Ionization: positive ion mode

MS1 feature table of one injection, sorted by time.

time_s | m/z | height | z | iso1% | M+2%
447 | 101.071 | 7.1e0 | - | - | -
448 | 147.935 | 2.2e1 | - | - | -
448 | 102.506 | 2.0e1 | - | - | -
448 | 108.515 | 1.5e1 | - | - | -
448 | 302.846 | 1.3e1 | - | - | -
448 | 111.522 | 1.3e1 | - | - | -
449 | 154.968 | 3.7e1 | - | - | -
449 | 149.933 | 2.1e1 | - | - | -
449 | 124.958 | 1.9e1 | - | - | -
449 | 301.862 | 1.2e1 | - | - | -
449 | 103.963 | 7.1e0 | - | - | -
450 | 112.958 | 3.1e1 | - | - | -
450 | 189.925 | 1.8e1 | - | - | -
450 | 266.894 | 9.1e0 | - | - | -
450 | 109.512 | 7.1e0 | - | - | -
450 | 108.905 | 6.1e0 | - | - | -
451 | 153.960 | 2.2e1 | - | - | -
451 | 223.060 | 8.1e0 | - | - | -
452 | 187.925 | 3.8e1 | - | - | -
452 | 157.998 | 2.4e1 | - | - | -
452 | 119.959 | 2.2e1 | - | - | -
453 | 114.960 | 3.2e1 | - | - | -
453 | 106.908 | 1.2e1 | - | - | -
454 | 100.959 | 2.9e1 | - | - | -
454 | 159.969 | 1.4e1 | - | - | -
455 | 126.966 | 2.1e1 | - | - | -
455 | 298.861 | 1.3e1 | - | - | -
455 | 146.957 | 6.8e0 | - | - | -
455 | 446.791 | 4.1e0 | - | - | -
456 | 178.988 | 2.4e1 | - | - | -
457 | 135.970 | 2.7e1 | - | - | -
457 | 297.077 | 2.1e1 | - | - | -
457 | 223.984 | 9.5e0 | - | - | -
457 | 108.906 | 8.1e0 | - | - | -
457 | 252.863 | 8.1e0 | - | - | -
457 | 188.425 | 5.1e0 | - | - | -
458 | 109.968 | 1.9e1 | - | - | -
458 | 313.903 | 1.3e1 | - | - | -
458 | 110.979 | 9.1e0 | - | - | -
458 | 254.855 | 8.1e0 | - | - | -
459 | 155.970 | 7.1e0 | - | - | -
459 | 149.986 | 7.1e0 | - | - | -
459 | 160.956 | 4.1e0 | - | - | -
460 | 124.958 | 2.1e1 | - | - | -
460 | 161.968 | 1.2e1 | - | - | -
461 | 135.932 | 7.1e0 | - | - | -
462 | 128.950 | 2.4e1 | - | - | -
462 | 195.995 | 1.0e1 | - | - | -
462 | 250.864 | 8.3e0 | - | - | -
462 | 179.992 | 7.1e0 | - | - | -
462 | 402.757 | 6.2e0 | - | - | -
463 | 112.016 | 4.3e1 | - | - | -
463 | 159.963 | 1.5e1 | - | - | -
463 | 111.518 | 1.0e1 | - | - | -
464 | 114.964 | 3.8e1 | - | - | -
464 | 243.881 | 2.7e1 | - | - | -
464 | 241.882 | 1.7e1 | - | - | -
464 | 133.931 | 1.4e1 | - | - | -
465 | 108.960 | 2.2e1 | - | - | -
465 | 156.989 | 1.5e1 | - | - | -
465 | 131.971 | 9.1e0 | - | - | -
466 | 153.128 | 1.7e1 | - | - | -
466 | 223.982 | 7.1e0 | - | - | -
467 | 183.925 | 1.7e1 | - | - | -
467 | 391.270 | 1.2e1 | - | - | -
468 | 182.963 | 3.7e1 | - | - | -
468 | 245.877 | 1.6e1 | - | - | -
468 | 301.856 | 1.5e1 | - | - | -
468 | 146.954 | 7.1e0 | - | - | -
469 | 111.966 | 1.1e1 | - | - | -
469 | 100.863 | 8.1e0 | - | - | -
470 | 116.966 | 1.9e1 | - | - | -
471 | 144.966 | 1.5e1 | - | - | -
471 | 109.513 | 1.1e1 | - | - | -
472 | 125.964 | 4.4e1 | - | - | -
472 | 153.959 | 1.7e1 | - | - | -
473 | 186.921 | 1.5e1 | - | - | -
474 | 185.985 | 2.3e1 | - | - | -
474 | 155.973 | 1.1e1 | - | - | -
474 | 236.939 | 1.1e1 | - | - | -
474 | 187.984 | 1.0e1 | - | - | -
475 | 241.879 | 1.9e1 | - | - | -
475 | 159.968 | 1.2e1 | - | - | -
475 | 250.859 | 9.1e0 | - | - | -
475 | 244.891 | 8.3e0 | - | - | -
475 | 179.065 | 7.1e0 | - | - | -
476 | 178.991 | 2.8e1 | - | - | -
476 | 102.506 | 2.1e1 | - | - | -
476 | 111.519 | 1.5e1 | - | - | -
476 | 149.020 | 8.1e0 | - | - | -
476 | 204.968 | 4.1e0 | - | - | -
477 | 223.068 | 6.3e0 | - | - | -
478 | 108.962 | 3.0e1 | - | - | -
478 | 391.284 | 1.3e1 | - | - | -
478 | 296.877 | 1.0e1 | - | - | -
478 | 101.098 | 6.1e0 | - | - | -
480 | 100.235 | 1.0e1 | - | - | -
480 | 155.969 | 9.1e0 | - | - | -
480 | 133.925 | 8.1e0 | - | - | -
482 | 184.928 | 2.7e1 | - | - | -
482 | 185.928 | 2.7e1 | - | - | -
482 | 183.920 | 9.1e0 | - | - | -
482 | 131.975 | 5.1e0 | - | - | -
483 | 267.893 | 2.3e1 | - | - | -
483 | 295.894 | 1.2e1 | - | - | -
483 | 111.970 | 1.1e1 | - | - | -
483 | 263.895 | 6.1e0 | - | - | -
484 | 187.923 | 3.8e1 | - | - | -
484 | 128.035 | 7.1e0 | - | - | -
485 | 181.926 | 2.5e1 | - | - | -
485 | 101.068 | 1.7e1 | - | - | -
485 | 118.962 | 1.0e1 | - | - | -
485 | 301.861 | 1.0e1 | - | - | -
485 | 100.087 | 6.2e0 | - | - | -
486 | 100.957 | 2.7e1 | - | - | -
486 | 117.932 | 1.6e1 | - | - | -
487 | 128.952 | 2.9e1 | - | - | -
487 | 142.990 | 2.7e1 | - | - | -
487 | 153.129 | 1.4e1 | - | - | -
487 | 106.906 | 9.1e0 | - | - | -
487 | 109.513 | 7.1e0 | - | - | -
488 | 241.881 | 1.9e1 | - | - | -
488 | 153.962 | 1.8e1 | - | - | -
488 | 161.968 | 1.2e1 | - | - | -
488 | 113.016 | 7.1e0 | - | - | -
489 | 243.880 | 2.6e1 | - | - | -
489 | 183.927 | 1.1e1 | - | - | -
490 | 391.275 | 1.4e1 | - | - | -
490 | 102.093 | 8.1e0 | - | - | -
492 | 159.963 | 1.5e1 | - | - | -
493 | 124.956 | 2.0e1 | - | - | -
493 | 223.060 | 1.3e1 | - | - | -
494 | 149.023 | 2.2e1 | - | - | -
494 | 102.010 | 1.1e1 | - | - | -
494 | 144.959 | 9.2e0 | - | - | -
494 | 219.990 | 9.1e0 | - | - | -
495 | 116.964 | 2.0e1 | - | - | -
495 | 108.515 | 1.5e1 | - | - | -
495 | 244.892 | 1.0e1 | - | - | -
495 | 274.854 | 6.1e0 | - | - | -
495 | 179.992 | 5.1e0 | - | - | -
496 | 185.921 | 2.5e1 | - | - | -
496 | 283.045 | 5.1e0 | - | - | -
497 | 176.961 | 1.1e1 | - | - | -
498 | 109.968 | 2.0e1 | - | - | -
498 | 259.856 | 1.1e1 | - | - | -
499 | 126.970 | 1.3e1 | - | - | -
499 | 171.149 | 7.2e0 | - | - | -
500 | 149.931 | 2.0e1 | - | - | -
500 | 109.971 | 1.5e1 | - | - | -
501 | 142.991 | 3.3e1 | - | - | -
501 | 228.192 | 2.3e1 | - | - | -
501 | 118.963 | 1.5e1 | - | - | -
501 | 289.844 | 9.1e0 | - | - | -
501 | 131.970 | 6.1e0 | - | - | -
502 | 294.875 | 5.5e0 | - | - | -
503 | 181.922 | 2.3e1 | - | - | -
503 | 189.925 | 1.8e1 | - | - | -
503 | 183.921 | 1.5e1 | - | - | -
503 | 133.934 | 9.1e0 | - | - | -
504 | 306.892 | 1.2e1 | - | - | -
504 | 211.429 | 9.1e0 | - | - | -
505 | 158.004 | 2.1e1 | - | - | -
505 | 185.988 | 1.9e1 | - | - | -
505 | 126.965 | 1.8e1 | - | - | -
505 | 225.884 | 6.1e0 | - | - | -
506 | 182.965 | 2.9e1 | - | - | -
506 | 171.147 | 1.0e1 | - | - | -
506 | 146.955 | 9.1e0 | - | - | -
506 | 108.907 | 8.1e0 | - | - | -
507 | 141.988 | 2.0e1 | - | - | -
507 | 156.963 | 9.6e0 | - | - | -
507 | 199.173 | 7.2e0 | - | - | -
507 | 155.968 | 7.1e0 | - | - | -
507 | 442.761 | 5.3e0 | - | - | -
508 | 103.963 | 1.4e1 | - | - | -
508 | 281.051 | 1.3e1 | - | - | -
508 | 158.153 | 1.1e1 | - | - | -
508 | 135.926 | 6.1e0 | - | - | -
509 | 250.861 | 1.4e1 | - | - | -
509 | 111.520 | 1.1e1 | - | - | -
509 | 100.355 | 5.3e0 | - | - | -
510 | 241.881 | 2.3e1 | - | - | -
510 | 124.958 | 1.4e1 | - | - | -
510 | 306.886 | 1.4e1 | - | - | -
511 | 391.278 | 1.9e1 | - | - | -
511 | 128.032 | 1.0e1 | - | - | -
511 | 103.960 | 9.1e0 | - | - | -
512 | 114.964 | 3.6e1 | - | - | -
512 | 183.926 | 2.3e1 | - | - | -
513 | 154.970 | 3.3e1 | - | - | -
513 | 142.985 | 3.1e1 | - | - | -
513 | 119.958 | 2.3e1 | - | - | -
513 | 153.130 | 1.5e1 | - | - | -
513 | 263.887 | 1.2e1 | - | - | -
513 | 109.510 | 5.1e0 | - | - | -
514 | 102.011 | 1.5e1 | - | - | -
514 | 112.515 | 1.4e1 | - | - | -
515 | 118.959 | 1.6e1 | - | - | -
515 | 284.903 | 8.1e0 | - | - | -
